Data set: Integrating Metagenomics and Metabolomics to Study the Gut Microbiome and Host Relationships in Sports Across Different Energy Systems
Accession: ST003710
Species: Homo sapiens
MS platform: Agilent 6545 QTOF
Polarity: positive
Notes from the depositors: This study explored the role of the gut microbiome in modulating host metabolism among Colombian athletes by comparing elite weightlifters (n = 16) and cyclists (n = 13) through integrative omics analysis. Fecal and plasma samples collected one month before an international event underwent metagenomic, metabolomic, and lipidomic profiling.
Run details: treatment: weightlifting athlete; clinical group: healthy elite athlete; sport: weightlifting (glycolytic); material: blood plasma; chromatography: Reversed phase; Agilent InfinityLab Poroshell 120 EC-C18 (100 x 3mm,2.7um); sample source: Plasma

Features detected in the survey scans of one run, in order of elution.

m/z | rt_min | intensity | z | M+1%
221.191 | 5.97 | 1.2e3 | - | -
76.943 | 5.98 | 1.4e3 | - | -
464.192 | 6.00 | 7.5e3 | 1 | 27
119.088 | 6.00 | 1.6e3 | - | -
105.070 | 6.00 | 1.3e3 | - | -
102.013 | 6.05 | 1.5e3 | - | -
708.401 | 6.07 | 3.7e3 | 1 | 43
112.099 | 6.08 | 1.3e3 | - | -
118.097 | 6.08 | 1.2e3 | - | -
102.947 | 6.10 | 1.5e3 | - | -
165.055 | 6.10 | 1.3e3 | - | -
243.007 | 6.15 | 1.5e3 | - | -
752.428 | 6.18 | 1.9e3 | - | -
93.984 | 6.18 | 1.7e3 | - | -
130.066 | 6.20 | 3.4e3 | - | -
273.222 | 6.22 | 4.8e3 | - | -
255.211 | 6.22 | 3.6e3 | - | -
121.064 | 6.30 | 3.4e3 | - | -
327.197 | 6.31 | 2.3e3 | - | -
255.211 | 6.33 | 2.4e3 | - | -
361.201 | 6.36 | 6.0e3 | - | -
332.243 | 6.45 | 3.8e3 | - | -
119.090 | 6.53 | 1.3e3 | - | -
312.218 | 6.56 | 2.7e3 | - | -
109.101 | 6.56 | 1.6e3 | - | -
197.080 | 6.61 | 2.9e3 | - | -
128.951 | 6.63 | 1.6e3 | - | -
118.097 | 6.64 | 1.4e3 | - | -
302.233 | 6.66 | 1.9e3 | - | -
221.191 | 6.68 | 3.0e3 | 1 | 19
122.054 | 6.71 | 1.7e3 | - | -
312.217 | 6.73 | 3.2e3 | - | -
314.233 | 6.78 | 2.4e3 | - | -
302.232 | 6.81 | 1.8e3 | - | -
299.110 | 6.83 | 2.5e3 | - | -
157.049 | 6.83 | 2.3e3 | - | -
102.091 | 6.92 | 1.5e3 | - | -
100.957 | 6.94 | 1.5e3 | - | -
87.925 | 6.96 | 1.5e3 | - | -
464.119 | 6.99 | 4.0e3 | - | -
505.147 | 6.99 | 3.4e3 | - | -
113.964 | 6.99 | 2.6e3 | - | -
489.174 | 6.99 | 2.5e3 | - | -
270.198 | 6.99 | 2.3e3 | - | -
288.233 | 6.99 | 2.1e3 | - | -
351.162 | 6.99 | 2.1e3 | - | -
808.286 | 6.99 | 2.0e3 | - | -
121.101 | 6.99 | 1.8e3 | - | -
466.119 | 6.99 | 1.8e3 | - | -
133.101 | 6.99 | 1.6e3 | - | -
448.147 | 6.99 | 1.4e3 | - | -
145.101 | 6.99 | 1.4e3 | - | -
209.154 | 6.99 | 1.3e3 | - | -
131.085 | 7.01 | 1.5e3 | - | -
119.087 | 7.02 | 1.2e3 | - | -
77.941 | 7.07 | 1.5e3 | - | -
109.101 | 7.09 | 2.4e3 | - | -
302.233 | 7.12 | 1.5e3 | - | -
198.185 | 7.17 | 4.8e3 | - | -
226.181 | 7.17 | 2.9e3 | - | -
151.076 | 7.19 | 3.4e3 | - | -
123.081 | 7.19 | 1.3e3 | - | -
414.301 | 7.21 | 2.0e3 | - | -
87.924 | 7.22 | 1.3e3 | - | -
358.260 | 7.24 | 1.6e3 | 1 | 35
294.168 | 7.25 | 2.5e3 | - | -
255.160 | 7.25 | 2.1e3 | - | -
283.242 | 7.29 | 5.2e3 | - | -
347.222 | 7.29 | 2.1e3 | - | -
338.234 | 7.29 | 1.6e3 | - | -
116.974 | 7.30 | 2.1e3 | - | -
72.946 | 7.32 | 2.2e3 | - | -
105.034 | 7.35 | 1.3e3 | - | -
777.693 | 7.40 | 2.7e3 | - | -
207.174 | 7.40 | 2.4e3 | - | -
373.273 | 7.42 | 1.4e3 | - | -
246.153 | 7.50 | 3.9e3 | - | -
920.070 | 7.50 | 2.0e3 | - | -
414.301 | 7.52 | 2.9e3 | - | -
1073.246 | 7.52 | 2.0e3 | - | -
715.834 | 7.52 | 1.5e3 | - | -
163.076 | 7.52 | 1.3e3 | - | -
738.068 | 7.54 | 6.8e3 | - | -
664.062 | 7.54 | 4.3e3 | - | -
663.862 | 7.54 | 3.6e3 | 2 | 67
919.925 | 7.54 | 3.3e3 | - | -
512.268 | 7.54 | 3.1e3 | - | -
737.289 | 7.54 | 2.9e3 | - | -
829.875 | 7.54 | 2.6e3 | - | -
948.132 | 7.54 | 2.1e3 | - | -
805.442 | 7.54 | 1.8e3 | - | -
715.611 | 7.54 | 1.7e3 | 3 | 74
948.583 | 7.54 | 1.5e3 | 2 | 103
1072.743 | 7.54 | 1.3e3 | 3 | 147
948.512 | 7.55 | 8.5e3 | - | -
829.448 | 7.55 | 8.5e3 | 1 | 28
947.794 | 7.55 | 7.4e3 | - | -
737.400 | 7.55 | 6.5e3 | 1 | 16
830.324 | 7.55 | 4.6e3 | - | -
804.936 | 7.55 | 4.3e3 | - | -
663.962 | 7.55 | 4.1e3 | 2 | 40
257.227 | 7.55 | 3.4e3 | - | -
919.781 | 7.55 | 3.3e3 | - | -
804.809 | 7.55 | 3.1e3 | - | -
805.188 | 7.55 | 2.5e3 | - | -
663.763 | 7.55 | 2.3e3 | 2 | 124
830.007 | 7.55 | 2.3e3 | - | -
947.653 | 7.55 | 2.0e3 | - | -
948.286 | 7.55 | 1.9e3 | - | -
920.354 | 7.55 | 1.7e3 | - | -
715.723 | 7.55 | 1.6e3 | - | -
804.684 | 7.55 | 1.3e3 | 1 | 40
955.779 | 7.55 | 1.2e3 | - | -
830.199 | 7.57 | 7.7e3 | - | -
829.323 | 7.57 | 2.5e3 | - | -
948.564 | 7.57 | 1.3e3 | - | -
948.655 | 7.58 | 5.7e3 | - | -
664.163 | 7.58 | 4.2e3 | - | -
805.062 | 7.58 | 3.6e3 | - | -
299.139 | 7.58 | 3.5e3 | - | -
568.246 | 7.58 | 2.4e3 | - | -
948.941 | 7.58 | 2.1e3 | - | -
584.262 | 7.58 | 1.8e3 | - | -
948.799 | 7.60 | 2.7e3 | - | -
919.638 | 7.60 | 2.3e3 | - | -
1072.577 | 7.60 | 1.7e3 | 3 | 157
93.984 | 7.62 | 1.7e3 | - | -
920.212 | 7.62 | 1.5e3 | - | -
355.263 | 7.63 | 1.2e3 | - | -
93.070 | 7.63 | 1.2e3 | - | -
948.016 | 7.63 | 1.2e3 | - | -
209.117 | 7.65 | 7.8e3 | - | -
251.128 | 7.65 | 3.1e3 | - | -
337.253 | 7.67 | 2.9e3 | - | -
829.750 | 7.67 | 1.4e3 | - | -
448.306 | 7.68 | 3.7e3 | 1 | 35
488.298 | 7.68 | 3.1e3 | - | -
266.248 | 7.68 | 2.5e3 | - | -
102.091 | 7.70 | 2.2e3 | - | -
210.185 | 7.70 | 1.9e3 | - | -
432.310 | 7.70 | 1.9e3 | 1 | 33
626.355 | 7.72 | 4.0e3 | - | -
830.201 | 7.72 | 2.4e3 | - | -
464.283 | 7.75 | 2.3e3 | - | -
122.055 | 7.75 | 1.7e3 | - | -
117.935 | 7.77 | 1.4e3 | - | -
255.210 | 7.77 | 1.3e3 | - | -
177.128 | 7.80 | 4.2e3 | - | -
149.023 | 7.80 | 2.5e3 | - | -
585.271 | 7.80 | 2.4e3 | - | -
72.946 | 7.82 | 2.0e3 | - | -
112.100 | 7.85 | 1.3e3 | - | -
257.175 | 7.87 | 6.1e3 | - | -
198.185 | 7.87 | 4.8e3 | - | -
275.202 | 7.87 | 4.5e3 | - | -
233.191 | 7.87 | 3.7e3 | - | -
249.221 | 7.87 | 2.3e3 | - | -
89.940 | 7.87 | 1.8e3 | - | -
660.397 | 7.87 | 1.5e3 | - | -
663.762 | 7.87 | 1.5e3 | - | -
360.275 | 7.88 | 2.4e3 | 1 | 30
121.101 | 7.90 | 1.3e3 | - | -
417.338 | 7.90 | 1.2e3 | - | -
399.327 | 7.93 | 1.6e3 | - | -
646.413 | 7.95 | 2.3e3 | 1 | 30
381.315 | 7.95 | 1.3e3 | - | -
281.051 | 7.96 | 2.7e3 | - | -
107.049 | 7.98 | 7.3e3 | - | -
334.123 | 7.98 | 4.9e3 | - | -
318.079 | 7.98 | 4.0e3 | - | -
295.063 | 7.98 | 2.1e3 | - | -
487.228 | 7.98 | 1.9e3 | - | -
149.060 | 7.98 | 1.6e3 | - | -
261.080 | 7.98 | 1.6e3 | - | -
293.098 | 7.98 | 1.3e3 | - | -
147.081 | 8.00 | 2.0e3 | - | -
205.122 | 8.00 | 1.7e3 | - | -
102.092 | 8.01 | 8.8e3 | - | -
223.133 | 8.03 | 7.3e3 | - | -
211.170 | 8.03 | 2.2e3 | - | -
109.101 | 8.06 | 3.1e3 | - | -
95.086 | 8.06 | 2.4e3 | - | -
193.159 | 8.06 | 1.8e3 | - | -
250.178 | 8.08 | 4.2e3 | - | -
119.088 | 8.08 | 1.9e3 | - | -
228.196 | 8.08 | 1.7e3 | - | -
340.249 | 8.10 | 4.5e3 | - | -
175.148 | 8.11 | 1.8e3 | - | -
84.938 | 8.13 | 1.5e3 | - | -
261.055 | 8.15 | 5.5e3 | - | -
260.047 | 8.15 | 5.0e3 | - | -
263.052 | 8.15 | 2.4e3 | - | -
279.094 | 8.16 | 7.2e3 | 1 | 21
195.102 | 8.16 | 1.6e3 | - | -
118.098 | 8.16 | 1.3e3 | - | -
225.043 | 8.18 | 3.8e3 | - | -
262.216 | 8.20 | 1.7e3 | - | -
77.039 | 8.21 | 5.2e3 | - | -
512.376 | 8.21 | 1.8e3 | - | -
330.265 | 8.24 | 2.8e3 | - | -
